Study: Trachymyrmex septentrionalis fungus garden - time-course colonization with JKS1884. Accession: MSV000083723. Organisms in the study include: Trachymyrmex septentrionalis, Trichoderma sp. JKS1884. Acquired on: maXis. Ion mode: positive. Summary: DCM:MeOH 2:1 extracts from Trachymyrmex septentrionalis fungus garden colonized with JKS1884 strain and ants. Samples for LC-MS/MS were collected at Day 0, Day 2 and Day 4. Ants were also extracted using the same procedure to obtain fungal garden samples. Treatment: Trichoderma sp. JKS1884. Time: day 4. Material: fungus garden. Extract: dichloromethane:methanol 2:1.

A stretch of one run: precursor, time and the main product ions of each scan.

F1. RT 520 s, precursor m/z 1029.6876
> 40 %: m/z 941.5984	1029.6873
10–40 %: m/z 207.1015	319.1513	333.1993	445.2529	477.2494	539.3324	555.3224	558.3458	571.3514	587.3544	589.3494	617.3701	627.3846	628.3892	629.3625	643.3829	653.3710	667.3894	669.3757	683.4456	739.4864	741.4561	742.4646	755.4599	756.4750	757.4895	781.4836	783.4926	813.4769	814.4806	901.5743	902.5696	942.5939	943.5967

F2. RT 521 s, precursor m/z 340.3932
> 40 %: m/z 340.3925
10–40 %: m/z 338.3414
≤ 10 %: m/z 98.0666	135.1195	149.1387	184.0745	208.2167	296.3304	297.3341	338.2971

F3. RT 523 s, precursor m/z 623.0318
> 40 %: m/z 540.0065	623.0322
10–40 %: m/z 331.9536	393.9713	413.9757	415.9735	455.9866	475.9926	477.9885	541.0074	558.0157
≤ 10 %: m/z 269.9371	287.9489	289.9438	291.9382	329.9578	333.9483	349.9651	351.9597	353.9546	373.9662	395.9635	457.9808	478.9933	620.7076

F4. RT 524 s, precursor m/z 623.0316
> 40 %: m/z 540.0059	623.0317
10–40 %: m/z 393.9699	413.9774	415.9701	455.9871	475.9918	477.9885	541.0081	558.0148
≤ 10 %: m/z 269.9363	287.9489	289.9440	290.9269	291.9398	331.9545	351.9601	353.9523	373.9619	395.9677	457.9851	478.9881	620.7073

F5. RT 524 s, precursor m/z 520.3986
> 40 %: m/z 250.1429
10–40 %: m/z 149.0993	191.1091	232.1357	251.1496	278.1404	296.1487	408.2733	520.3995
≤ 10 %: m/z 133.1041	147.0847	148.1146	155.1086	163.0818	163.1162	173.0979	174.0926	181.1224	190.1266	204.1490	208.0612	208.1355	209.1179	233.1399	239.2380	255.1411	260.1412	267.2644	268.3058	270.3184	279.1454	283.0530	297.1534	352.3866	409.2719	518.5602

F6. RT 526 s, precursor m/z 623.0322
> 40 %: m/z 540.0048	623.0317
10–40 %: m/z 393.9703	413.9769	415.9707	455.9866	475.9922	477.9887	541.0074	558.0170
≤ 10 %: m/z 287.9451	289.9415	331.9531	351.9588	353.9512	373.9677	395.9658	457.9814	478.9866	559.0167	620.7053

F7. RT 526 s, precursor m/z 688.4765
> 40 %: m/z 688.4764
10–40 %: m/z 251.0915	262.1484	308.1494	516.3215	576.3505	628.4507	686.4498
≤ 10 %: m/z 148.0911	161.0595	190.1644	206.1901	214.1258	216.0968	216.1344	217.1200	219.1059	220.2054	234.1484	244.1340	252.0959	263.1257	272.1264	280.1524	290.1405	306.1347	433.2470	514.3311	517.3289	548.5371	574.3455	626.4521	629.4622	630.4614	632.4537	685.4507

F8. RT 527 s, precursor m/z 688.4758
> 40 %: m/z 688.4782
10–40 %: m/z 194.1904	516.3317	576.3506	628.4585	629.4631	686.4636
≤ 10 %: m/z 109.1077	153.0957	174.1342	184.0782	196.2000	208.2040	216.1370	217.1254	218.1542	222.2226	242.1124	244.1324	262.1493	266.1430	280.1548	290.1380	308.1499	326.1683	368.2784	460.2624	506.4926	514.3113	515.3173	517.3322	574.3296	577.3613	626.4300	630.4667	632.4500

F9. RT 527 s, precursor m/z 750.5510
> 40 %: m/z 750.5504
≤ 10 %: m/z 109.1090	111.1200	120.9717	121.0702	123.1252	141.1660	156.1034	157.0694	159.1237	184.0761	186.0816	263.2261	278.1092	293.2122	313.2159	313.2773	315.2119	316.1873	335.2249	341.2750	415.1741	427.2730	448.2464	477.3940	489.3960	493.3868	498.3800	574.5184	589.5300	606.5513	611.5053	613.5123	637.1382	649.4245	709.5141

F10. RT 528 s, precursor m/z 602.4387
> 40 %: m/z 602.4362
10–40 %: m/z 488.2969	490.3124	491.3150	599.4644	600.4227
≤ 10 %: m/z 105.0753	111.0883	116.0622	123.0861	167.1465	176.0392	185.0586	208.0725	209.0742	214.0905	219.1755	225.0837	227.0820	265.1371	269.1027	281.0771	317.1861	320.1896	321.2516	332.9499	337.2516	360.1758	376.1708	378.1941	414.2343	434.2497	460.3321	489.2973	501.3936	545.3716

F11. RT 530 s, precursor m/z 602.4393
> 40 %: m/z 602.4373
10–40 %: m/z 490.3108	491.3281
≤ 10 %: m/z 125.0934	127.1092	142.1234	147.1276	164.9229	179.0737	187.1221	209.0803	215.1367	223.0963	225.1562	234.0318	249.0662	252.1137	265.1366	282.2313	290.1834	319.1891	319.2245	320.2150	334.1525	347.2120	360.1702	370.0015	376.1723	378.1833	379.2002	488.3030	489.2906	492.3156	493.2698	599.4758	600.4575

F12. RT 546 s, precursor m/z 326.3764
> 40 %: m/z 326.3801
10–40 %: m/z 97.1084	225.1686	226.2502	282.3238	308.3265
